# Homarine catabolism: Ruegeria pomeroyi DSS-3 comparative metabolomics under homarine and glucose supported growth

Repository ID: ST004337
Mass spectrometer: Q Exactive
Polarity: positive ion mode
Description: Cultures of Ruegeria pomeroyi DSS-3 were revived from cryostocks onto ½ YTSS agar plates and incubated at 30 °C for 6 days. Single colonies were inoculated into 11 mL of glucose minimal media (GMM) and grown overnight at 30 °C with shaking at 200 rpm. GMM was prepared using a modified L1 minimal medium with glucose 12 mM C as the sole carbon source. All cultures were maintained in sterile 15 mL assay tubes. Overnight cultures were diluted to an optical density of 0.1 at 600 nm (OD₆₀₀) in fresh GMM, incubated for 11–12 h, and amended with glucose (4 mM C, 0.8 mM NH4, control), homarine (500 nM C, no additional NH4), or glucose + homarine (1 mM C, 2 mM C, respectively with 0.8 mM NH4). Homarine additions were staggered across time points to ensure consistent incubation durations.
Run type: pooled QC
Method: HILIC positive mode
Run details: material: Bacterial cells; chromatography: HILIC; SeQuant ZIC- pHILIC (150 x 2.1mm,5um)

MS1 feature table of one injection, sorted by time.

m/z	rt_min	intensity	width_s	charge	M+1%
82.0531	6.06	3.2e4	64	-	-
144.0841	6.06	1.4e5	24	-	-
492.3232	6.06	6.3e4	40	-	-
119.0686	6.06	3.8e4	4	-	-
86.0969	6.06	2.6e4	4	-	-
123.8615	6.06	2.2e4	3	-	-
107.0607	6.06	2.1e4	1	-	-
144.0866	6.07	7.0e4	16	-	-
196.1079	6.07	5.9e4	13	-	-
185.1112	6.07	2.6e4	2	-	-
179.1260	6.07	2.5e4	3	-	-
78.0345	6.07	5.2e4	6	-	-
137.0458	6.07	3.6e4	6	-	-
190.0497	6.07	3.6e4	11	-	-
124.0871	6.07	3.4e4	31	-	-
96.0766	6.08	4.8e4	10	-	-
108.0810	6.08	4.4e4	87	-	-
281.1399	6.08	3.6e4	13	-	-
151.1309	6.08	4.1e4	18	-	-
79.0410	6.08	2.2e4	12	-	-
95.0244	6.08	1.3e5	24	-	-
298.1142	6.08	3.5e4	8	-	-
95.0860	6.08	2.8e4	13	-	-
104.0372	6.08	2.5e4	16	-	-
288.2896	6.08	1.9e4	2	-	-
140.6391	6.09	8.0e4	4	-	-
141.5102	6.09	6.0e4	6	-	-
208.1694	6.09	2.5e4	14	-	-
80.0500	6.10	3.7e4	6	-	-
151.0968	6.10	2.5e4	2	-	-
115.0950	6.11	2.2e4	4	-	-
212.1432	6.11	3.4e4	14	-	-
226.1799	6.11	3.2e4	52	-	-
140.9173	6.11	2.8e4	3	-	-
279.1587	6.11	2.3e4	5	-	-
311.1790	6.11	2.0e4	2	-	-
107.0706	6.12	2.9e4	4	-	-
391.9603	6.12	2.3e4	5	-	-
91.0421	6.12	2.2e4	9	-	-
226.9768	6.13	2.3e4	6	-	-
140.9852	6.13	2.2e4	7	-	-
277.0945	6.13	2.7e4	5	-	-
109.1014	6.13	2.1e4	3	-	-
256.2636	6.13	2.1e4	3	-	-
89.0714	6.13	2.0e4	1	-	-
60.0581	6.13	5.4e4	38	-	-
384.3581	6.13	3.1e4	15	-	-
139.0498	6.13	2.5e4	1	-	-
140.9521	6.13	2.2e4	6	-	-
119.0685	6.14	3.4e4	5	-	-
147.0801	6.14	3.0e4	2	-	-
228.2318	6.14	2.4e4	3	-	-
130.0501	6.14	2.0e4	2	-	-
201.1308	6.14	2.2e4	1	-	-
163.0557	6.14	7.3e4	14	-	-
79.0423	6.14	2.1e4	6	-	-
243.2066	6.14	2.0e4	42	-	-
116.1072	6.15	4.7e4	15	-	-
120.0668	6.16	3.0e4	5	-	-
250.9874	6.16	3.4e4	19	-	-
133.0759	6.16	2.9e4	12	-	-
244.2633	6.16	2.7e4	8	-	-
179.1259	6.16	2.4e4	1	-	-
343.2951	6.16	4.7e4	67	-	-
136.0755	6.16	1.9e4	3	-	-
80.0500	6.17	4.0e4	5	-	-
141.1619	6.17	3.3e4	5	-	-
158.1176	6.18	3.8e4	19	-	-
125.0820	6.18	2.1e4	2	-	-
391.9603	6.18	2.0e4	13	-	-
136.0218	6.18	2.7e4	6	-	-
126.0914	6.18	2.1e4	8	-	-
119.0604	6.19	6.7e4	5	-	-
313.1753	6.19	2.6e4	14	-	-
154.1223	6.19	2.5e4	3	-	-
342.2018	6.19	2.9e4	7	-	-
179.1623	6.19	2.5e4	10	-	-
137.1072	6.20	2.5e4	14	-	-
109.1014	6.20	2.1e4	2	-	-
262.1241	6.20	2.0e4	45	-	-
163.0752	6.21	2.7e4	43	-	-
139.0500	6.21	2.5e4	11	-	-
85.0766	6.22	2.7e4	2	-	-
119.0685	6.22	2.3e4	2	-	-
141.1620	6.22	2.8e4	1	-	-
151.1310	6.22	3.3e4	20	-	-
228.2319	6.23	1.9e4	4	-	-
158.1539	6.23	2.1e4	62	-	-
80.0500	6.24	3.0e4	1	-	-
84.0643	6.25	8.7e4	22	-	-
105.0450	6.25	4.6e4	65	-	-
80.0501	6.26	3.8e4	2	-	-
195.0271	6.31	4.6e4	23	-	-
151.0965	6.31	2.6e4	45	-	-
124.0869	6.32	2.6e4	3	-	-
102.0665	6.36	2.1e4	21	-	-
279.1588	6.39	2.0e4	54	-	-
139.0501	6.40	2.3e4	3	-	-
143.0836	6.42	3.8e4	2	-	-
69.0454	6.48	2.0e4	10	-	-
95.0244	6.52	1.0e5	20	-	-
88.0510	6.65	3.0e4	22	-	-
138.0912	6.67	5.9e4	2	-	-
139.0502	6.69	2.1e4	16	-	-
568.2965	6.70	6.7e4	1	-	-
141.0658	6.74	2.2e4	16	-	-
159.0276	6.79	7.1e4	20	-	-
138.0491	6.79	2.2e4	17	-	-
84.0449	6.90	4.6e4	23	-	-
130.0499	6.91	6.5e4	20	-	-
145.0494	6.93	2.4e4	16	-	-
139.0501	6.93	2.1e4	8	-	-
225.2072	6.93	7.2e4	116	1	18
139.0500	6.95	2.1e4	1	-	-
148.0968	6.95	1.2e5	20	-	-
116.0708	6.97	5.1e4	28	-	-
139.0501	6.97	2.1e4	4	-	-
172.1694	6.97	2.2e4	31	-	-
172.0967	6.98	1.9e4	53	-	-
80.0501	6.98	3.7e4	62	-	-
91.0951	7.00	2.7e4	13	-	-
137.0819	7.01	2.6e4	5	-	-
150.0266	7.01	2.0e4	61	-	-
72.0814	7.03	6.0e4	24	-	-
120.0778	7.03	2.8e4	7	-	-
139.0500	7.08	2.0e4	1	-	-
568.2958	7.09	7.5e4	1	-	-
124.0869	7.10	2.7e4	51	-	-
60.0581	7.11	3.3e4	14	-	-
609.3220	7.11	2.2e4	1	-	-
87.0922	7.11	1.6e5	1	-	-
199.1268	7.11	4.0e4	1	-	-
137.0819	7.11	3.4e4	7	-	-
85.0766	7.11	3.1e4	1	-	-
69.0454	7.11	2.9e4	30	-	-
73.0766	7.11	2.8e4	1	-	-
142.0771	7.11	2.6e4	1	-	-
319.0544	7.13	2.0e4	46	-	-
133.1052	7.14	3.6e4	14	-	-
193.0946	7.15	3.2e4	50	-	-
152.1007	7.16	8.3e4	27	1	12
153.0737	7.16	2.3e4	59	-	-
119.0715	7.17	4.9e4	24	-	-
120.0778	7.17	3.4e4	6	-	-
139.0501	7.17	2.0e4	4	-	-
188.0318	7.20	2.2e4	60	-	-
137.0819	7.20	4.2e4	6	-	-
128.9535	7.20	2.2e4	15	-	-
60.0451	7.21	1.1e5	19	-	-
139.0945	7.21	2.1e4	29	-	-
166.0830	7.22	2.9e4	16	-	-
85.0909	7.22	2.3e4	3	-	-
107.0720	7.22	9.7e4	3	-	-
151.0942	7.22	3.8e4	16	-	-
85.1739	7.22	2.7e4	7	-	-
329.2795	7.22	2.4e4	53	-	-
102.0342	7.23	2.0e4	11	-	-
107.0720	7.25	1.5e5	2	-	-
152.0705	7.25	4.2e4	10	-	-
120.0777	7.25	3.0e4	1	-	-
198.1249	7.25	9.3e4	24	-	-
85.0763	7.25	2.2e4	3	-	-
172.9765	7.26	6.0e4	13	-	-
162.0086	7.26	2.7e4	35	-	-
85.1745	7.26	2.5e4	3	-	-
137.0819	7.26	3.9e4	9	-	-
133.0318	7.26	2.8e4	11	-	-
150.0582	7.27	1.1e5	11	-	-
81.0453	7.27	9.5e4	42	-	-
102.0553	7.27	5.3e4	10	-	-
154.0765	7.27	3.0e4	6	-	-
64.0302	7.27	4.3e4	1	-	-
90.0456	7.28	4.6e4	12	-	-
152.0706	7.29	5.1e4	7	-	-
84.9289	7.29	2.9e4	5	-	-
118.0518	7.29	1.3e5	3	-	-
294.1179	7.29	3.2e4	9	-	-
155.0728	7.29	1.6e5	13	-	-
316.1001	7.29	5.1e4	10	-	-
85.1472	7.29	3.7e4	15	-	-
143.1852	7.29	3.0e4	8	-	-
139.0915	7.29	2.4e4	9	-	-
85.1740	7.30	2.5e4	4	-	-
231.0543	7.31	4.4e4	12	-	-
142.0796	7.31	2.4e4	2	-	-
250.0508	7.32	7.1e4	90	-	-
151.0614	7.32	5.8e4	12	-	-
137.0539	7.32	4.4e4	10	-	-
276.1076	7.32	3.0e4	9	-	-
236.0726	7.32	2.5e4	64	-	-
227.0649	7.32	2.3e4	10	-	-
86.1297	7.33	1.2e5	14	-	-
170.2604	7.33	4.5e4	9	-	-
64.0302	7.33	3.3e4	5	-	-
110.0603	7.33	2.0e4	7	-	-
198.1290	7.33	2.7e4	6	-	-
155.0812	7.33	2.0e4	9	-	-
154.0767	7.34	2.6e4	9	-	-
225.1982	7.34	2.1e4	7	-	-
120.0778	7.34	3.3e4	13	-	-
142.0800	7.34	3.2e4	5	-	-
165.0600	7.34	2.9e4	12	-	-
202.2110	7.34	2.9e4	12	-	-
197.0410	7.34	2.6e4	9	-	-
126.1589	7.34	2.6e4	8	-	-
84.9289	7.34	2.5e4	6	-	-
85.3371	7.34	2.5e4	5	-	-
265.1362	7.34	3.1e4	8	-	-
147.0803	7.34	2.3e4	6	-	-
169.0721	7.34	2.2e4	6	-	-
136.0214	7.36	2.3e4	6	-	-
138.0463	7.36	3.9e4	10	-	-
126.0663	7.36	2.1e4	23	-	-
121.0511	7.37	2.7e4	7	-	-
87.1369	7.37	5.5e4	4	-	-
145.9854	7.37	3.6e4	17	-	-
400.8869	7.38	2.9e4	15	-	-
280.0973	7.38	2.1e4	11	-	-
107.0606	7.38	1.9e4	12	-	-
235.0803	7.38	3.5e4	30	-	-
102.0342	7.39	2.5e4	2	-	-
125.0823	7.39	2.2e4	28	-	-
211.0763	7.39	2.1e4	13	-	-
107.0720	7.39	1.3e5	2	-	-
150.0582	7.39	6.4e4	3	-	-
228.0914	7.39	4.9e4	10	-	-
76.0763	7.39	3.1e4	2	-	-
179.1257	7.39	2.4e4	23	-	-
115.0486	7.39	2.0e4	11	-	-
175.1012	7.40	7.1e4	14	-	-
102.1281	7.40	6.1e4	79	-	-
133.0761	7.40	2.3e4	7	-	-
99.0251	7.41	5.2e4	9	-	-
454.3823	7.41	2.6e4	11	-	-
60.0581	7.42	6.5e4	12	-	-
142.0799	7.42	3.5e4	5	-	-
113.0540	7.42	2.2e4	10	-	-
62.9824	7.42	2.0e4	9	-	-
116.0452	7.43	5.0e4	12	-	-
93.0451	7.43	2.6e4	6	-	-
158.0748	7.43	2.5e4	9	-	-
99.0381	7.44	5.8e4	12	-	-
609.3220	7.44	2.2e4	7	-	-
232.0920	7.45	5.7e4	8	-	-
88.0972	7.45	3.3e4	6	-	-
60.0581	7.45	6.0e4	2	-	-
150.0582	7.45	4.4e4	5	-	-
198.1486	7.46	2.8e4	17	-	-
86.0969	7.47	1.5e5	17	-	-
107.0720	7.47	6.4e4	1	-	-
99.0251	7.47	4.5e4	4	-	-
138.0882	7.47	1.2e5	6	-	-
142.0800	7.48	1.0e5	1	-	-
111.0919	7.48	9.3e4	1	-	-
69.0454	7.48	6.9e4	1	-	-
97.0764	7.48	6.8e4	1	-	-
73.0766	7.48	5.9e4	2	-	-
89.0714	7.48	3.9e4	2	-	-
126.1026	7.48	3.8e4	5	-	-
140.0817	7.48	2.9e4	2	-	-
129.0660	7.48	2.9e4	4	-	-
117.1024	7.48	2.6e4	1	-	-
202.1800	7.48	2.2e4	4	-	-
110.0715	7.48	2.2e4	12	-	-
85.0766	7.49	9.4e4	1	-	-
102.0665	7.49	3.1e4	3	-	-
60.0581	7.49	5.7e4	1	-	-
106.0865	7.49	1.5e5	76	-	-
342.2019	7.50	2.1e4	11	-	-
105.0450	7.50	4.2e4	120	-	-
106.0751	7.50	2.1e4	19	-	-
234.1851	7.50	1.9e4	3	-	-
168.0655	7.51	2.0e4	14	-	-
88.0973	7.52	3.2e4	6	-	-
74.0607	7.54	5.3e4	21	-	-
102.1281	7.54	5.8e4	11	-	-
142.0799	7.54	3.1e4	3	-	-
111.0555	7.54	3.1e4	82	-	-
125.1073	7.54	4.0e4	20	-	-
279.1587	7.55	2.6e4	16	-	-
62.0607	7.55	1.6e5	35	-	-
138.0912	7.55	7.5e4	94	-	-
138.0661	7.55	2.4e4	27	-	-
154.0441	7.55	2.0e4	14	-	-
182.0479	7.56	2.7e4	11	-	-
337.9825	7.56	2.3e4	10	-	-
185.1284	7.56	1.9e4	11	-	-
95.0608	7.56	9.0e4	93	-	-
142.8692	7.56	2.8e4	8	-	-
95.0244	7.56	1.1e5	222	-	-
180.3800	7.56	2.6e4	8	-	-
198.1850	7.57	2.9e4	8	-	-
123.1170	7.57	2.2e4	12	-	-
142.1225	7.57	2.2e4	25	-	-
191.1104	7.57	7.8e4	45	-	-
107.0718	7.57	3.6e4	1	-	-
232.1190	7.58	2.4e4	8	-	-
66.0345	7.58	2.4e4	20	-	-
148.0603	7.58	2.7e4	3	-	-
335.9849	7.58	2.5e4	12	-	-
137.1073	7.58	2.2e4	4	-	-
136.9942	7.59	2.7e4	12	-	-
104.9684	7.59	2.3e4	10	-	-
165.9878	7.59	6.7e4	10	-	-
123.0555	7.59	5.4e4	12	-	-
120.0656	7.59	2.6e4	5	-	-
62.0729	7.59	3.1e4	4	-	-
73.0403	7.60	2.6e4	13	-	-
171.1378	7.60	2.3e4	11	-	-
180.0445	7.61	2.7e4	28	-	-
115.0949	7.61	2.5e4	61	-	-
140.8712	7.61	2.4e4	20	-	-
164.1360	7.61	2.1e4	24	-	-
181.1395	7.61	2.5e4	6	-	-
171.0843	7.61	3.4e4	16	-	-
167.9216	7.61	2.6e4	11	-	-
135.0104	7.61	2.3e4	11	-	-
133.0631	7.61	2.2e4	4	-	-
141.9631	7.61	2.1e4	9	-	-
64.0165	7.62	6.9e4	31	-	-
100.0396	7.62	3.9e4	4	-	-
151.0966	7.62	2.5e4	12	-	-
84.0643	7.63	8.3e4	111	-	-
165.9238	7.63	2.2e4	13	-	-
115.9478	7.63	3.6e4	10	-	-
140.0341	7.63	3.1e4	8	-	-
100.0761	7.63	1.2e5	110	-	-
142.0798	7.63	3.2e4	1	-	-
222.1123	7.63	3.0e4	17	-	-
123.0998	7.64	1.4e5	38	-	-
113.1076	7.64	8.2e4	19	-	-
126.1046	7.64	7.7e4	6	-	-
60.0581	7.64	7.6e4	16	-	-
163.0008	7.64	2.6e4	13	-	-
120.0808	7.64	1.9e4	2	-	-
119.9914	7.64	9.6e4	14	-	-
172.0966	7.64	2.7e4	18	-	-
150.9644	7.65	3.2e4	11	-	-
396.3945	7.65	2.3e4	26	-	-
185.1285	7.65	2.1e4	2	-	-
113.0460	7.65	2.1e4	34	-	-
239.0644	7.65	5.2e4	12	-	-
181.6457	7.65	3.5e4	2	-	-
180.3798	7.65	3.1e4	7	-	-
96.0812	7.65	2.5e4	7	-	-
153.0737	7.66	2.3e4	46	-	-
67.0423	7.66	2.1e4	17	-	-
133.0632	7.66	2.0e4	6	-	-
100.9371	7.66	4.8e4	9	-	-
336.3256	7.66	2.4e4	33	-	-
102.0917	7.67	4.5e4	300	-	-
176.1394	7.67	4.4e4	26	-	-
180.9661	7.67	3.7e4	11	-	-
142.0798	7.67	3.2e4	2	-	-
176.0920	7.67	2.1e4	7	-	-
87.0922	7.67	1.1e5	1	-	-
568.2954	7.67	3.7e4	3	-	-
156.1018	7.67	2.7e4	41	-	-
73.0766	7.67	2.6e4	3	-	-
69.0454	7.68	2.3e4	2	-	-
208.1696	7.68	2.1e4	19	-	-
166.0497	7.68	3.6e4	35	-	-
181.1396	7.68	2.7e4	4	-	-
140.0533	7.68	2.1e4	3	-	-
133.0761	7.68	1.9e4	2	-	-
62.0730	7.70	4.6e4	5	-	-
154.1338	7.70	3.4e4	6	-	-
142.0800	7.70	3.4e4	4	-	-
110.0603	7.70	2.2e4	7	-	-
124.4599	7.70	2.0e4	1	-	-
81.0453	7.71	8.3e4	7	-	-
154.0862	7.71	2.3e4	20	-	-
123.0806	7.72	2.5e4	41	-	-
93.0451	7.72	2.7e4	11	-	-
166.0861	7.72	2.4e4	20	-	-
313.1755	7.72	1.9e4	19	-	-
85.0514	7.72	2.3e4	9	-	-
102.0342	7.73	2.3e4	4	-	-
97.0400	7.73	3.6e4	57	-	-
84.0577	7.73	2.0e4	3	-	-
124.1728	7.74	2.3e4	10	-	-
154.1225	7.74	2.3e4	7	-	-
197.0395	7.74	5.0e4	35	-	-
142.0799	7.74	3.6e4	1	-	-
179.1258	7.74	2.5e4	5	-	-
106.0528	7.75	3.7e4	9	-	-
125.1067	7.75	7.2e4	14	-	-
120.1019	7.75	6.3e4	13	-	-
125.1094	7.75	3.7e4	10	-	-
120.0806	7.75	2.0e4	9	-	-
69.0454	7.76	2.4e4	14	-	-
506.7929	7.76	2.3e4	9	-	-
126.1045	7.76	1.5e5	7	-	-
144.1018	7.76	1.1e5	18	-	-
188.0706	7.77	6.8e4	22	-	-
126.0664	7.77	2.3e4	8	-	-
62.0730	7.78	6.2e4	9	-	-
60.0581	7.78	5.8e4	2	-	-
256.1654	7.78	2.8e4	42	-	-
101.0713	7.78	4.4e4	3	-	-
